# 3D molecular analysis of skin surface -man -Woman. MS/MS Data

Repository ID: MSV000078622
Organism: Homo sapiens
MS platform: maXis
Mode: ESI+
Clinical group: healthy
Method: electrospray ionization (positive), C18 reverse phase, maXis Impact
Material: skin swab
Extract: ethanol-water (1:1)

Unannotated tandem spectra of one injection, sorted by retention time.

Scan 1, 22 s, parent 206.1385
# top (> 50 %)
206.1394
# high (20–50 %)
141.0500, 144.9840, 112.9383, 164.9132, 170.1212, 128.9865, 133.9632, 128.9458, 187.0305, 190.1242, 146.9990, 186.9924, 135.0179
# mid (5–20 %)
114.9949, 93.9847, 112.8728

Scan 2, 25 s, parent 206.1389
# top (> 50 %)
206.1403
# high (20–50 %)
151.0342, 149.0912, 102.0494, 146.0451, 158.9746, 158.9571
# mid (5–20 %)
169.0820, 113.9622, 120.1084

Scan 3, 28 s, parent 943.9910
# top (> 50 %)
943.9798, 394.2572
# high (20–50 %)
521.4784, 800.3916, 844.8869, 264.7042, 812.0546, 773.1572, 269.8806, 727.8725, 753.8234, 364.7708, 348.8441, 689.9998, 770.8846, 207.1400, 819.8997, 730.2530, 487.8674, 822.7971
# mid (5–20 %)
834.3687, 935.0647, 521.5920, 466.0763, 484.2914
# low (≤ 5 %)
422.8532, 449.0828

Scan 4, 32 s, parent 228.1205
# top (> 50 %)
228.1189
# high (20–50 %)
116.0708
# mid (5–20 %)
137.1281, 163.9358, 191.1656, 169.0845, 186.9548, 218.1316, 165.0896, 141.0547, 183.9623, 209.1554, 125.9689, 141.9624, 206.0243, 149.0110, 172.0005, 187.9570, 161.9113, 138.0128, 191.9396, 145.9320, 167.0721, 111.0554, 128.9503, 185.9923, 121.1203, 210.1841, 211.0593
# low (≤ 5 %)
161.9644, 116.9688

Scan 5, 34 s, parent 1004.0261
# top (> 50 %)
943.9911, 492.9882
# high (20–50 %)
397.0715, 327.1394, 760.9099, 819.9619, 925.4495, 554.8390, 802.2727, 564.1311, 840.4092, 520.0112, 945.0203, 1001.9994, 766.1119, 383.1534, 835.9727, 945.9705, 779.8614, 924.6384
# mid (5–20 %)
920.7875, 511.1679, 634.9520, 584.6875, 894.6284

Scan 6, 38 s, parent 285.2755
# top (> 50 %)
285.2771
# high (20–50 %)
267.9974, 228.1254, 283.1700, 157.0808, 283.2236, 185.1465, 160.9000, 199.0123, 107.0859, 241.9605, 195.1679, 216.2049, 242.9211, 238.1556, 248.9193, 196.0308, 151.1443, 211.9450, 237.0298, 153.1301
# mid (5–20 %)
215.1965, 225.1086, 226.1347

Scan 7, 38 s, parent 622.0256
# top (> 50 %)
605.1469, 455.4182, 385.9713, 234.8075, 514.4263, 406.9392, 432.7442, 405.8399, 420.8951, 224.2286
# high (20–50 %)
413.9748, 331.3935, 324.9977, 536.9521

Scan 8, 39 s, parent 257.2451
# top (> 50 %)
257.2462
# high (20–50 %)
239.1578, 187.9216, 187.1721, 195.0150, 231.0594, 121.0306, 167.8731, 188.0062, 153.1646, 195.9165, 101.0627, 185.1546, 196.9960, 145.1086, 197.1245, 215.0214
# mid (5–20 %)
131.1518, 117.0894, 173.0043
# low (≤ 5 %)
90.0843

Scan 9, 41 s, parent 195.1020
# top (> 50 %)
101.9348, 140.9602, 172.0553, 110.9373, 133.0847, 186.0873, 170.9659, 156.9660, 135.0040, 135.1012
# high (20–50 %)
178.9600, 178.0135, 137.0233, 147.0280
# mid (5–20 %)
148.9988

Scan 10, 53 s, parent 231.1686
# top (> 50 %)
132.1062, 153.9563, 189.9651, 190.9731, 102.0876, 198.1318, 157.9926, 182.9797, 158.9646, 191.9700, 229.0193, 113.9665
# high (20–50 %)
183.1077, 141.9567, 211.1057, 231.1668, 144.9601, 185.1303, 115.9380, 130.9992, 137.0979, 196.9793, 186.9545, 192.9584, 128.9504, 186.9762
# mid (5–20 %)
198.1934, 155.9977, 229.0673

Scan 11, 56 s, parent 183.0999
# top (> 50 %)
183.1016
# high (20–50 %)
141.9595, 98.9705, 140.9790, 135.9491, 140.9554, 145.0055, 97.9684, 147.0835, 130.9672, 170.0693, 131.0241, 120.9167

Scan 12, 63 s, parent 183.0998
# top (> 50 %)
141.9585
# high (20–50 %)
183.0994, 97.9696, 113.9685, 167.0824, 103.0146, 124.0708, 142.9567
# mid (5–20 %)
143.9602, 123.8426, 131.9735, 163.1494, 181.0855, 93.0532, 153.1375, 143.9960, 181.0667, 142.1725, 159.9723, 140.9956, 145.9537, 166.0986
# low (≤ 5 %)
142.0231

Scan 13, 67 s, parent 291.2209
# top (> 50 %)
160.1331
# high (20–50 %)
115.9574, 165.0565, 142.1134, 273.2135, 161.1325, 289.1762, 139.0037, 128.0977, 206.0331, 232.8935, 130.0625, 253.1955
# mid (5–20 %)
209.0837, 204.9604, 227.9543

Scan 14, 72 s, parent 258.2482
# top (> 50 %)
239.1462, 131.0014, 103.9723, 167.9839, 205.7644
# high (20–50 %)
239.9401, 239.8969, 241.1376
# mid (5–20 %)
241.7685

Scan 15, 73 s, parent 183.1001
# top (> 50 %)
141.9590, 183.0989
# high (20–50 %)
97.9700, 181.0265, 119.0876, 125.9979
# mid (5–20 %)
128.9345, 141.0476, 142.9542, 141.9329, 153.0512, 117.9804, 163.0578, 113.9685, 100.9366, 121.9760, 147.9415, 100.0309, 159.9683
# low (≤ 5 %)
98.9649, 91.1148, 86.9463

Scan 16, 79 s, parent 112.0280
# top (> 50 %)
112.0263, 96.0487
# high (20–50 %)
110.0073

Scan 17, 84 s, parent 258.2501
# top (> 50 %)
128.9889, 258.2476, 255.0289, 205.0915, 239.1581, 195.0624, 169.9735, 201.1914, 200.9261, 213.0040, 232.9511, 103.0733
# high (20–50 %)
123.1151, 173.9743

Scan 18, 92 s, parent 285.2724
# top (> 50 %)
193.9965
# high (20–50 %)
226.0172, 229.9023, 283.2069, 239.0194, 146.1101, 250.8194, 176.1967, 283.1484, 135.1082, 201.1884, 205.1854
# mid (5–20 %)
181.8228, 246.0515

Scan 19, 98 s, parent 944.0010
# top (> 50 %)
943.9932
# high (20–50 %)
824.3784, 927.9210, 494.9652, 260.0459
# mid (5–20 %)
665.1149, 628.7838, 580.8968, 747.3618, 789.8074, 652.0808, 844.3772, 885.1769, 780.7451, 551.1277, 737.8116
# low (≤ 5 %)
925.3221, 618.0558, 761.2885

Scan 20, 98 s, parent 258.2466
# top (> 50 %)
256.2791, 103.0793, 109.1052, 182.9084, 239.1638, 86.0302, 140.1179, 132.9102, 234.0334
# high (20–50 %)
223.0470, 225.7957
# mid (5–20 %)
233.7747

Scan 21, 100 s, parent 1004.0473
# top (> 50 %)
943.9884
# high (20–50 %)
741.5143, 944.1172, 749.0552, 944.9890
# mid (5–20 %)
868.3949, 648.4173, 942.4181, 107.9691, 814.0066, 825.7509, 499.2074, 144.0653, 946.6567, 944.2151, 945.9976, 929.2922, 948.6354, 832.0535, 854.8133, 825.8252, 901.9773, 946.7056, 950.8434, 475.3940, 947.1098, 948.1022, 945.9282
# low (≤ 5 %)
444.5353

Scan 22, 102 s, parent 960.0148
# top (> 50 %)
807.7162, 785.8420, 869.5976, 845.3033, 909.4759, 815.7791, 769.9178, 883.1537, 915.9572, 939.0853, 918.3680, 960.0288, 917.0477
# high (20–50 %)
752.8237, 745.7745, 705.4438, 125.1171, 947.1282
# mid (5–20 %)
265.1544, 666.4911

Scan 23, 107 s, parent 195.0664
# top (> 50 %)
133.0893, 111.0806, 135.9792, 177.0774, 192.9813, 151.0977
# high (20–50 %)
116.9666, 174.9941, 164.9515, 140.9530, 146.9483, 169.9785, 154.9777
# mid (5–20 %)
137.1083

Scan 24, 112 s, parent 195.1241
# top (> 50 %)
146.9967, 153.9538, 174.9600, 177.0087, 152.9751, 169.9735, 134.9787, 192.9762, 171.9981
# high (20–50 %)
192.9972

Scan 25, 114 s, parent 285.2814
# top (> 50 %)
285.2794, 201.1912, 177.1410
# high (20–50 %)
158.9696, 244.2318, 221.0365, 226.9457, 283.1428, 154.8489, 283.2689, 244.9944, 223.0887, 116.9323, 283.2136, 245.9267, 265.2451, 283.6927, 193.9964, 178.9494, 242.9800
# mid (5–20 %)
247.0421

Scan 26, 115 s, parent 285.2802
# top (> 50 %)
285.2797
# high (20–50 %)
196.0028, 182.0374, 283.1506, 174.9757, 193.9936, 110.9716, 129.9920, 112.9933, 225.1025, 223.0886
# mid (5–20 %)
225.1234, 153.1251, 283.2470, 283.2101, 117.0915
# low (≤ 5 %)
243.9985

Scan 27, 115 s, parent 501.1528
# top (> 50 %)
501.1570
# high (20–50 %)
207.0625, 484.8475, 328.9633, 241.9480, 457.2717, 478.8845, 442.3141, 359.2499, 457.0589, 226.1189, 324.2231, 353.9435, 441.3059, 387.2507, 176.9635
# mid (5–20 %)
220.9418, 228.9768

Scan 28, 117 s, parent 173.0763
# top (> 50 %)
173.0778, 153.0906, 116.9322, 171.1767, 153.0340
# high (20–50 %)
125.0614, 131.9986, 132.0855, 155.1068, 158.0174, 128.9865
# mid (5–20 %)
115.0332

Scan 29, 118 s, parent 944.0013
# top (> 50 %)
894.9317, 627.9257, 858.0625, 703.6842, 303.1621, 328.1227, 860.5593, 887.1733, 844.6548, 385.2090, 429.1950, 502.1594, 743.3140, 883.9221, 940.9822, 856.0699, 292.0867, 868.7637, 795.0342, 907.9514, 791.2007, 866.7295, 855.8603, 532.9105, 867.9896
# high (20–50 %)
685.9850, 593.8274, 884.9518, 767.0319, 705.8821, 801.1568, 925.2979

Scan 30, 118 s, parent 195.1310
# top (> 50 %)
108.9951, 150.9925, 164.9796, 184.8189, 137.0605, 147.0907, 174.9914, 85.0822, 184.9569

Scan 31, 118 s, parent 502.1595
# top (> 50 %)
502.1599, 258.8822, 392.2205, 500.2124, 423.8806, 195.0066, 210.0947, 296.8404, 415.2916, 278.9760, 257.1177, 435.8212
# high (20–50 %)
137.0582, 387.2310, 394.9052, 445.9375, 206.9622, 445.7442
# mid (5–20 %)
391.1807, 137.1304, 463.5615, 480.8373

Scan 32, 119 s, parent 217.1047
# top (> 50 %)
217.1062
# mid (5–20 %)
95.0585, 120.8751, 165.0921, 215.0884, 144.0798, 155.0569, 99.9175, 171.0361, 177.0032, 215.2285
# low (≤ 5 %)
195.8106

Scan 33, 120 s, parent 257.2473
# top (> 50 %)
257.2462
# high (20–50 %)
195.1066, 181.0907, 196.0529, 125.9845, 221.0334, 175.0125, 160.0729, 223.0469
# mid (5–20 %)
168.9706, 239.1515, 243.9642, 106.0708, 191.1875, 164.9182

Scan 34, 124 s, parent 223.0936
# top (> 50 %)
223.0933
# high (20–50 %)
176.0064, 169.0302, 141.9614, 183.0026, 137.0954, 177.0032, 193.0854, 124.0774, 140.8963
# mid (5–20 %)
108.9411, 191.0307, 183.9731

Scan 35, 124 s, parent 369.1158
# top (> 50 %)
369.1180
# high (20–50 %)
246.9168, 223.0975, 261.0482, 207.0882, 229.0249, 233.1605, 161.9619, 312.0484, 281.0740, 367.1346
# mid (5–20 %)
218.2492, 302.1062, 128.0659
# low (≤ 5 %)
305.1300, 224.0914

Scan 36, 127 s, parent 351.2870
# top (> 50 %)
349.1813
# high (20–50 %)
144.9840, 349.0893, 187.0932, 254.0222, 211.0940, 200.9118, 204.9146, 305.0953, 349.1525, 312.9843, 150.9901, 157.1007, 351.2865
# mid (5–20 %)
201.1884, 335.2849

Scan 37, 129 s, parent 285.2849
# top (> 50 %)
285.2809
# high (20–50 %)
127.0748, 283.1558, 266.2541, 246.0016, 123.1040, 135.0064, 136.0072, 254.1746, 283.1835, 257.1945
# mid (5–20 %)
193.9937, 283.1132, 244.9789, 283.0730, 97.1029, 237.1769, 239.0225, 146.9750, 148.9892, 209.9737, 225.0668, 247.0953, 195.1763, 223.0904, 182.0644, 242.9677

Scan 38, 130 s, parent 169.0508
# top (> 50 %)
141.0571, 169.0488, 109.0658, 111.0094, 149.9795, 151.9650, 154.0773, 149.0596, 149.9633, 98.8977, 151.0416
# high (20–50 %)
150.9657, 123.0775, 111.0786
# mid (5–20 %)
151.1908

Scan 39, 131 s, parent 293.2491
# top (> 50 %)
160.1335, 293.2463
# high (20–50 %)
100.0787, 221.1547, 193.1241, 136.1022, 266.8744, 259.1768, 236.9009, 275.0905, 235.0574
# mid (5–20 %)
106.0667, 273.2054, 142.9970, 169.0456, 160.0880, 267.0858, 175.9773, 265.0666, 130.1508, 264.1310, 269.7626, 203.0159, 264.7783, 267.2094

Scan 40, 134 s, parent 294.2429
# top (> 50 %)
142.1228, 160.1330, 274.0817, 251.0338, 187.0579, 127.0501, 274.2168, 120.0779, 235.0568
# high (20–50 %)
274.1904, 275.1436, 161.0566
